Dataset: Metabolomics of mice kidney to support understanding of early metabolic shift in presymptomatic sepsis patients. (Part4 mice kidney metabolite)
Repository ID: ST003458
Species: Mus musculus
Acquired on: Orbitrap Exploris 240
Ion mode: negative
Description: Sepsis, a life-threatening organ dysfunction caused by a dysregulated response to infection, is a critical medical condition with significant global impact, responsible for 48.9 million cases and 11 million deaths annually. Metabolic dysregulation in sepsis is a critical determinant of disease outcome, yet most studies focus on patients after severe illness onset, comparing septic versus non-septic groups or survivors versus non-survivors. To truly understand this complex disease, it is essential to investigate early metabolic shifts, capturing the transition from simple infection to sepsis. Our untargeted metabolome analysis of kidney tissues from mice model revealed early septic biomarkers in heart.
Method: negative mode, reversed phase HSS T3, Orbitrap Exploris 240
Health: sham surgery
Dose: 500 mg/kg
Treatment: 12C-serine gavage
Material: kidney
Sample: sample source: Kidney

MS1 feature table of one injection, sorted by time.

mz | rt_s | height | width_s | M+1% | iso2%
126.905 | 79 | 1.7e5 | 3 | - | -
367.102 | 79 | 1.7e5 | 3 | - | -
244.141 | 79 | 1.7e5 | 3 | - | -
220.083 | 79 | 1.6e5 | 5 | - | -
116.047 | 79 | 1.4e5 | 3 | - | -
247.963 | 79 | 1.3e5 | 3 | - | -
159.869 | 79 | 1.2e5 | 4 | - | -
224.804 | 80 | 3.3e5 | 3 | - | -
226.801 | 80 | 2.9e5 | 3 | - | -
474.151 | 80 | 2.2e5 | 3 | - | -
118.993 | 80 | 1.8e5 | 18 | - | -
425.107 | 80 | 1.8e5 | 3 | - | -
260.089 | 80 | 1.6e5 | 6 | - | -
288.120 | 80 | 1.6e5 | 4 | - | -
527.139 | 80 | 8.6e4 | 5 | - | -
129.019 | 80 | 5.7e4 | 5 | - | -
242.080 | 81 | 4.0e5 | 3 | - | -
185.947 | 81 | 3.6e5 | 4 | - | -
143.952 | 81 | 3.5e5 | 4 | - | -
609.992 | 81 | 3.0e5 | 3 | - | -
423.963 | 81 | 2.9e5 | 4 | - | -
175.942 | 81 | 2.4e5 | 5 | - | -
189.940 | 81 | 2.2e5 | 4 | - | -
282.999 | 81 | 2.2e5 | 3 | - | -
283.939 | 81 | 2.2e5 | 4 | - | -
393.033 | 81 | 2.2e5 | 3 | - | -
186.934 | 81 | 2.0e5 | 4 | - | -
233.929 | 81 | 2.0e5 | 5 | - | -
141.936 | 81 | 1.7e5 | 5 | - | -
424.971 | 81 | 1.7e5 | 4 | - | -
361.011 | 81 | 1.5e5 | 3 | - | -
142.944 | 81 | 1.5e5 | 3 | - | -
325.950 | 81 | 1.4e5 | 3 | - | -
767.069 | 81 | 1.3e5 | 3 | - | -
175.072 | 81 | 1.3e5 | 5 | - | -
201.071 | 81 | 1.2e5 | 3 | - | -
158.931 | 81 | 1.2e5 | 2 | - | -
216.099 | 81 | 9.8e4 | 4 | - | -
266.088 | 81 | 8.6e4 | 5 | - | -
409.007 | 81 | 8.1e4 | 3 | - | -
286.947 | 81 | 7.8e4 | 3 | - | -
85.947 | 81 | 5.7e4 | 5 | - | -
203.074 | 81 | 5.6e4 | 5 | - | -
446.155 | 81 | 4.0e5 | 3 | 17 | -
229.937 | 81 | 3.8e5 | 4 | - | -
267.945 | 81 | 1.7e5 | 3 | - | -
600.998 | 81 | 1.6e5 | 3 | - | -
253.010 | 81 | 1.2e5 | 3 | - | -
419.968 | 81 | 1.2e5 | 3 | - | -
203.087 | 81 | 1.1e5 | 3 | - | -
303.922 | 81 | 1.0e5 | 5 | - | -
503.176 | 82 | 4.0e5 | 3 | - | -
191.020 | 82 | 2.5e5 | 5 | - | -
459.940 | 82 | 2.2e5 | 3 | - | -
377.049 | 82 | 2.1e5 | 3 | - | -
282.920 | 82 | 1.8e5 | 3 | - | -
460.947 | 82 | 1.4e5 | 3 | - | -
581.039 | 82 | 1.4e5 | 3 | - | -
284.919 | 82 | 1.3e5 | 3 | - | -
254.986 | 82 | 6.5e4 | 6 | - | -
413.033 | 82 | 6.3e4 | 6 | - | -
138.860 | 82 | 5.8e4 | 9 | - | -
145.931 | 83 | 3.9e5 | 15 | - | -
311.884 | 83 | 3.7e5 | 8 | - | -
136.863 | 83 | 3.1e5 | 9 | - | -
422.107 | 83 | 3.0e5 | 3 | - | -
157.037 | 83 | 2.8e5 | 3 | - | -
274.919 | 83 | 2.7e5 | 5 | - | -
310.895 | 83 | 1.7e5 | 5 | - | -
345.864 | 83 | 1.5e5 | 5 | - | -
347.861 | 83 | 1.5e5 | 5 | - | -
283.078 | 83 | 1.3e5 | 3 | - | -
312.892 | 83 | 8.3e4 | 2 | - | -
271.105 | 83 | 8.2e4 | 3 | - | -
300.040 | 83 | 2.5e5 | 3 | - | -
187.019 | 83 | 1.0e5 | 5 | - | -
276.915 | 83 | 8.4e4 | 3 | - | -
202.084 | 83 | 6.6e4 | 7 | - | -
355.184 | 83 | 6.3e4 | 2 | - | -
152.120 | 84 | 3.1e5 | 3 | - | -
105.019 | 84 | 2.4e5 | 3 | - | -
145.062 | 84 | 2.3e5 | 3 | - | -
273.121 | 84 | 1.3e5 | 3 | - | -
335.039 | 84 | 9.8e4 | 3 | - | -
113.989 | 84 | 8.1e4 | 19 | - | -
246.110 | 84 | 1.4e5 | 2 | - | -
313.953 | 84 | 7.0e4 | 3 | - | -
130.999 | 84 | 6.9e4 | 3 | - | -
244.992 | 84 | 6.8e4 | 3 | - | -
263.002 | 85 | 3.3e5 | 3 | - | -
164.836 | 85 | 3.3e5 | 5 | - | -
184.986 | 85 | 2.8e5 | 3 | - | -
112.988 | 85 | 1.2e5 | 6 | - | -
166.975 | 85 | 1.1e5 | 3 | - | -
186.983 | 85 | 1.0e5 | 3 | - | -
339.838 | 85 | 9.7e4 | 5 | 14 | 35
317.110 | 85 | 5.8e4 | 3 | - | -
199.805 | 86 | 2.8e5 | 3 | - | -
255.822 | 86 | 2.4e5 | 3 | - | -
347.911 | 86 | 1.2e5 | 3 | - | -
75.009 | 86 | 1.1e5 | 6 | - | -
183.848 | 86 | 1.0e5 | 4 | - | -
343.995 | 86 | 9.1e4 | 10 | - | -
259.023 | 86 | 9.1e4 | 5 | - | -
185.845 | 86 | 8.2e4 | 5 | - | -
126.881 | 86 | 7.8e4 | 5 | - | -
187.861 | 86 | 7.7e4 | 4 | - | -
259.816 | 86 | 7.4e4 | 3 | - | -
172.830 | 86 | 6.3e4 | 3 | - | -
189.858 | 86 | 6.0e4 | 3 | - | -
313.881 | 86 | 5.7e4 | 3 | - | -
201.802 | 86 | 5.6e4 | 5 | - | -
158.847 | 86 | 5.4e4 | 6 | - | -
225.897 | 87 | 4.0e5 | 4 | - | -
237.934 | 87 | 3.7e5 | 3 | - | -
127.870 | 87 | 3.2e5 | 3 | - | -
205.840 | 87 | 3.1e5 | 3 | - | -
217.866 | 87 | 3.0e5 | 3 | - | -
207.837 | 87 | 3.0e5 | 3 | - | -
233.078 | 87 | 2.4e5 | 3 | 7 | -
257.819 | 87 | 2.2e5 | 3 | - | -
219.846 | 87 | 1.8e5 | 3 | - | -
287.052 | 87 | 1.6e5 | 3 | - | -
227.895 | 87 | 1.4e5 | 3 | - | -
163.847 | 87 | 1.3e5 | 3 | - | -
221.843 | 87 | 1.3e5 | 3 | - | -
161.850 | 87 | 1.1e5 | 3 | - | -
170.833 | 87 | 1.1e5 | 3 | - | -
197.902 | 87 | 1.0e5 | 4 | - | -
277.904 | 87 | 1.0e5 | 3 | - | -
209.834 | 87 | 9.5e4 | 3 | - | -
111.020 | 87 | 8.0e4 | 3 | - | -
168.836 | 87 | 7.5e4 | 3 | - | -
219.863 | 87 | 7.1e4 | 3 | - | -
213.017 | 87 | 7.0e4 | 3 | - | -
271.915 | 87 | 6.9e4 | 3 | - | -
229.874 | 87 | 5.5e4 | 3 | - | -
100.934 | 87 | 1.7e5 | 3 | - | -
344.947 | 87 | 1.5e5 | 6 | - | -
346.944 | 87 | 9.6e4 | 6 | - | -
380.924 | 87 | 9.1e4 | 3 | - | -
382.921 | 87 | 7.6e4 | 3 | - | -
219.099 | 88 | 2.5e5 | 3 | - | -
116.929 | 88 | 2.2e5 | 11 | - | -
302.147 | 88 | 1.9e5 | 3 | 13 | -
203.067 | 88 | 1.2e5 | 3 | - | -
185.057 | 88 | 7.1e4 | 5 | - | -
319.000 | 88 | 5.7e4 | 3 | - | -
159.078 | 89 | 4.2e5 | 3 | - | -
328.036 | 89 | 4.0e5 | 3 | - | -
220.083 | 89 | 3.4e5 | 3 | 12 | -
160.062 | 89 | 3.2e5 | 3 | - | -
259.986 | 89 | 2.8e5 | 3 | - | -
283.078 | 89 | 2.8e5 | 3 | - | -
119.035 | 89 | 2.1e5 | 3 | - | -
266.088 | 89 | 1.8e5 | 3 | - | -
417.917 | 89 | 1.7e5 | 3 | 26 | -
388.057 | 89 | 1.5e5 | 3 | - | -
374.042 | 89 | 1.5e5 | 3 | - | -
103.004 | 89 | 1.5e5 | 3 | - | -
406.112 | 89 | 1.5e5 | 3 | - | -
308.971 | 89 | 1.2e5 | 4 | - | -
329.045 | 89 | 1.2e5 | 3 | - | -
214.989 | 89 | 1.1e5 | 3 | - | -
249.958 | 89 | 1.1e5 | 3 | - | -
267.994 | 89 | 7.9e4 | 3 | - | -
352.997 | 89 | 7.6e4 | 3 | - | -
274.105 | 89 | 7.0e4 | 3 | - | -
241.926 | 89 | 6.4e4 | 3 | - | -
300.989 | 89 | 5.9e4 | 3 | - | -
384.072 | 89 | 5.7e4 | 3 | - | -
260.089 | 89 | 5.7e4 | 3 | - | -
337.125 | 89 | 5.6e4 | 3 | - | -
215.996 | 89 | 5.1e4 | 3 | - | -
317.020 | 89 | 7.3e4 | 3 | - | -
195.051 | 90 | 3.3e5 | 3 | - | -
237.062 | 90 | 1.2e5 | 3 | - | -
263.038 | 90 | 1.1e5 | 5 | - | -
289.973 | 90 | 6.3e4 | 3 | - | -
247.962 | 91 | 3.8e5 | 3 | - | -
277.904 | 91 | 2.1e5 | 3 | - | -
88.040 | 91 | 1.9e5 | 2 | - | -
187.019 | 91 | 1.7e5 | 3 | - | -
311.884 | 91 | 1.7e5 | 3 | - | -
309.887 | 91 | 1.6e5 | 3 | - | -
260.940 | 91 | 1.5e5 | 3 | - | -
271.915 | 91 | 1.5e5 | 3 | - | -
131.035 | 91 | 1.3e5 | 3 | - | -
159.869 | 91 | 1.3e5 | 3 | - | -
183.879 | 91 | 1.2e5 | 3 | - | -
110.958 | 91 | 1.0e5 | 2 | - | -
219.009 | 91 | 7.7e4 | 3 | - | -
197.808 | 91 | 3.5e5 | 3 | - | -
195.811 | 91 | 2.5e5 | 5 | - | -
183.848 | 91 | 2.5e5 | 3 | - | -
178.880 | 91 | 2.5e5 | 3 | - | -
185.845 | 91 | 1.7e5 | 3 | - | -
199.805 | 91 | 1.5e5 | 5 | - | -
228.846 | 91 | 1.3e5 | 3 | - | -
220.814 | 91 | 1.3e5 | 3 | - | -
218.817 | 91 | 1.3e5 | 3 | - | -
255.822 | 91 | 1.2e5 | 5 | - | -
163.847 | 91 | 1.2e5 | 4 | - | -
257.819 | 91 | 1.1e5 | 5 | - | -
148.879 | 91 | 1.1e5 | 5 | - | -
230.843 | 91 | 9.0e4 | 5 | - | -
210.879 | 91 | 5.6e4 | 3 | - | -
287.926 | 92 | 4.0e5 | 2 | - | -
127.870 | 92 | 2.9e5 | 3 | - | -
207.837 | 92 | 2.7e5 | 3 | - | -
205.840 | 92 | 2.6e5 | 3 | - | -
289.923 | 92 | 2.4e5 | 3 | - | -
271.105 | 92 | 2.0e5 | 4 | 12 | -
219.845 | 92 | 1.5e5 | 4 | - | -
197.902 | 92 | 1.4e5 | 3 | - | -
161.850 | 92 | 1.1e5 | 4 | - | -
238.875 | 92 | 1.1e5 | 4 | - | -
221.842 | 92 | 9.0e4 | 5 | - | -
209.834 | 92 | 8.9e4 | 4 | - | -
347.910 | 92 | 8.3e4 | 4 | - | -
229.874 | 92 | 7.5e4 | 3 | - | -
180.974 | 92 | 6.6e4 | 12 | - | -
248.904 | 92 | 6.1e4 | 3 | - | -
123.902 | 92 | 5.7e4 | 5 | - | -
187.873 | 92 | 5.6e4 | 5 | - | -
219.863 | 92 | 5.5e4 | 4 | - | -
311.934 | 92 | 5.3e4 | 4 | - | -
193.877 | 92 | 5.2e4 | 5 | - | -
116.929 | 93 | 3.1e5 | 10 | - | -
297.955 | 93 | 3.1e5 | 2 | - | -
129.936 | 93 | 2.5e5 | 3 | - | -
137.899 | 93 | 1.7e5 | 4 | - | -
287.136 | 93 | 1.7e5 | 2 | - | -
144.923 | 93 | 1.2e5 | 3 | - | -
101.941 | 93 | 1.2e5 | 4 | - | -
233.078 | 93 | 9.8e4 | 3 | - | -
173.926 | 93 | 9.3e4 | 3 | - | -
302.055 | 93 | 8.4e4 | 3 | - | -
85.947 | 93 | 7.1e4 | 3 | - | -
119.908 | 93 | 6.9e4 | 4 | - | -
143.935 | 93 | 6.7e4 | 5 | - | -
102.934 | 93 | 6.2e4 | 33 | - | -
134.988 | 93 | 5.9e4 | 13 | - | -
101.934 | 93 | 5.2e4 | 4 | - | -
199.899 | 93 | 5.1e4 | 4 | - | -
239.903 | 93 | 5.1e4 | 5 | - | -
198.936 | 93 | 4.3e5 | 56 | - | -
244.167 | 93 | 3.0e5 | 2 | - | -
274.104 | 93 | 3.0e5 | 2 | - | -
261.073 | 93 | 2.5e5 | 2 | - | -
303.131 | 93 | 2.5e5 | 4 | - | -
216.099 | 93 | 2.5e5 | 3 | - | -
232.931 | 93 | 2.4e5 | 3 | 16 | -
243.062 | 93 | 2.2e5 | 2 | - | -
96.970 | 93 | 2.1e5 | 12 | - | -
257.126 | 93 | 2.1e5 | 2 | - | -
290.099 | 93 | 1.9e5 | 2 | - | -
243.027 | 93 | 1.7e5 | 2 | - | -
145.062 | 93 | 1.4e5 | 2 | - | -
170.941 | 93 | 1.4e5 | 29 | - | -
337.125 | 93 | 1.3e5 | 2 | - | -
203.067 | 93 | 1.2e5 | 3 | - | -
337.039 | 93 | 1.1e5 | 3 | - | -
153.982 | 93 | 1.0e5 | 3 | - | -
159.078 | 93 | 9.9e4 | 3 | - | -
260.089 | 93 | 9.4e4 | 4 | - | -
185.057 | 93 | 9.1e4 | 3 | - | -
413.033 | 93 | 7.8e4 | 3 | - | -
185.947 | 93 | 7.7e4 | 8 | - | -
277.936 | 93 | 6.8e4 | 6 | - | -
128.035 | 93 | 6.7e4 | 3 | - | -
219.099 | 93 | 6.5e4 | 3 | - | -
233.042 | 93 | 6.4e4 | 2 | - | -
274.985 | 93 | 5.4e4 | 3 | - | -
189.940 | 93 | 5.3e4 | 3 | - | -
287.002 | 94 | 3.3e5 | 3 | 20 | -
191.020 | 94 | 3.2e5 | 3 | - | -
129.019 | 94 | 2.9e5 | 3 | - | -
254.015 | 94 | 2.8e5 | 3 | - | -
102.949 | 94 | 2.7e5 | 78 | - | -
111.009 | 94 | 2.3e5 | 3 | - | -
162.982 | 94 | 2.2e5 | 4 | - | -
208.986 | 94 | 1.9e5 | 3 | - | -
142.999 | 94 | 1.9e5 | 3 | - | -
355.009 | 94 | 1.7e5 | 3 | - | -
229.048 | 94 | 1.0e5 | 3 | - | -
85.030 | 94 | 1.0e5 | 3 | - | -
289.937 | 94 | 9.3e4 | 3 | - | -
345.214 | 94 | 7.7e4 | 3 | - | -
210.983 | 94 | 7.1e4 | 2 | - | -
250.003 | 94 | 5.3e4 | 2 | - | -
315.885 | 95 | 4.3e5 | 3 | - | -
317.882 | 95 | 2.6e5 | 3 | - | -
279.908 | 95 | 9.9e4 | 2 | - | -
325.913 | 95 | 9.2e4 | 2 | - | -
103.004 | 95 | 5.6e4 | 3 | - | -
236.005 | 95 | 5.3e4 | 3 | - | -
166.018 | 95 | 3.7e5 | 3 | - | -
71.014 | 96 | 2.2e5 | 5 | - | -
320.955 | 96 | 1.2e5 | 3 | - | -
261.042 | 96 | 7.1e4 | 2 | - | -
72.993 | 96 | 6.5e4 | 3 | - | -
325.041 | 96 | 5.5e4 | 3 | - | -
310.953 | 96 | 5.3e4 | 2 | - | -
161.006 | 96 | 5.1e4 | 3 | - | -
227.937 | 97 | 1.2e5 | 3 | - | -
119.035 | 97 | 1.2e5 | 4 | - | -
215.937 | 97 | 1.2e5 | 3 | - | -
232.939 | 97 | 1.1e5 | 3 | - | -
319.947 | 97 | 9.2e4 | 3 | - | -
159.011 | 97 | 8.4e4 | 4 | - | -
390.870 | 97 | 6.4e4 | 5 | 19 | -
183.947 | 97 | 5.9e4 | 5 | - | -
221.902 | 98 | 2.7e5 | 6 | - | -
257.879 | 98 | 1.8e5 | 5 | - | -
125.018 | 98 | 1.7e5 | 3 | - | -
222.910 | 98 | 1.2e5 | 5 | - | -
259.876 | 98 | 1.0e5 | 6 | - | -
228.081 | 98 | 8.9e4 | 3 | - | -
275.089 | 98 | 4.1e5 | 3 | 10 | -
207.051 | 98 | 2.1e5 | 3 | - | -
177.913 | 98 | 9.5e4 | 6 | - | -
245.126 | 98 | 9.5e4 | 3 | - | -
315.885 | 100 | 6.4e4 | 4 | - | -
173.093 | 100 | 6.2e4 | 4 | - | -
168.836 | 100 | 5.1e4 | 27 | - | -
197.808 | 100 | 2.2e5 | 10 | - | -
255.822 | 100 | 1.7e5 | 10 | - | -
257.819 | 100 | 1.7e5 | 11 | - | -
287.926 | 100 | 1.5e5 | 4 | - | -
221.842 | 100 | 1.4e5 | 11 | - | -
199.805 | 100 | 1.1e5 | 10 | - | -
289.923 | 100 | 8.7e4 | 4 | - | -
251.949 | 100 | 5.7e4 | 4 | - | -
259.816 | 100 | 5.3e4 | 11 | - | -
219.845 | 101 | 2.1e5 | 11 | - | -
163.847 | 101 | 2.0e5 | 10 | - | -
195.811 | 101 | 1.8e5 | 10 | - | -
196.029 | 101 | 6.8e4 | 4 | - | -
100.934 | 102 | 3.7e5 | 7 | - | -
161.850 | 102 | 2.1e5 | 10 | - | -
144.923 | 102 | 1.1e5 | 7 | - | -
189.870 | 102 | 8.6e4 | 10 | - | -
123.878 | 102 | 7.7e4 | 10 | - | -
119.908 | 102 | 7.1e4 | 7 | - | -
165.844 | 102 | 6.2e4 | 10 | - | -
301.152 | 103 | 1.5e5 | 4 | 13 | -
116.929 | 103 | 2.3e5 | 6 | - | -
270.911 | 103 | 1.1e5 | 4 | - | -
146.046 | 103 | 8.6e4 | 5 | - | -
143.884 | 103 | 5.2e4 | 10 | - | -
197.902 | 104 | 3.1e5 | 10 | - | -
187.874 | 104 | 1.2e5 | 10 | - | -
199.899 | 104 | 1.1e5 | 10 | - | -
153.913 | 104 | 1.0e5 | 10 | - | -
272.908 | 104 | 6.5e4 | 4 | - | -
283.856 | 104 | 5.9e4 | 10 | - | -
265.890 | 104 | 5.9e4 | 10 | - | -
227.937 | 104 | 5.7e4 | 7 | - | -
275.919 | 104 | 5.7e4 | 10 | - | -
303.913 | 104 | 5.3e4 | 10 | - | -
209.834 | 105 | 1.7e5 | 10 | - | -
293.885 | 105 | 7.2e4 | 10 | - | -
271.876 | 105 | 6.2e4 | 6 | - | -
145.014 | 106 | 1.4e5 | 6 | - | -
269.879 | 106 | 9.5e4 | 7 | - | -
101.024 | 106 | 9.3e4 | 7 | - | -
238.875 | 106 | 8.9e4 | 10 | - | -
213.873 | 106 | 7.9e4 | 10 | - | -
279.908 | 106 | 7.6e4 | 7 | - | -
289.936 | 106 | 6.4e4 | 7 | - | -
228.846 | 106 | 6.2e4 | 10 | - | -
134.865 | 106 | 3.6e5 | 9 | - | -
155.874 | 106 | 2.2e5 | 12 | - | -
157.872 | 106 | 1.6e5 | 6 | - | -
201.136 | 106 | 1.6e5 | 3 | - | -
229.874 | 106 | 1.5e5 | 11 | - | -
219.863 | 107 | 1.3e5 | 10 | - | -
123.902 | 107 | 1.1e5 | 19 | - | -
223.901 | 107 | 9.0e4 | 14 | - | -
248.903 | 107 | 6.0e4 | 11 | - | -
230.115 | 108 | 1.3e5 | 4 | - | -
465.787 | 108 | 7.1e4 | 9 | 31 | -
133.907 | 108 | 7.0e4 | 11 | - | -
304.869 | 108 | 1.8e5 | 27 | - | -
261.109 | 108 | 1.6e5 | 3 | 8 | -
358.209 | 108 | 1.2e5 | 3 | - | -
274.859 | 108 | 7.0e4 | 27 | - | -
511.793 | 108 | 7.0e4 | 11 | - | -
227.115 | 109 | 2.1e5 | 3 | - | -
143.935 | 109 | 9.4e4 | 23 | - | -
342.088 | 109 | 7.5e4 | 3 | - | -
102.934 | 109 | 6.4e4 | 33 | - | -
322.044 | 110 | 3.1e5 | 3 | 12 | -
223.109 | 110 | 2.0e5 | 3 | - | -
241.945 | 110 | 1.1e5 | 3 | - | -
299.136 | 110 | 1.0e5 | 3 | - | -
303.005 | 110 | 9.1e4 | 3 | - | -
253.971 | 110 | 8.0e4 | 3 | - | -
361.010 | 110 | 6.6e4 | 3 | - | -
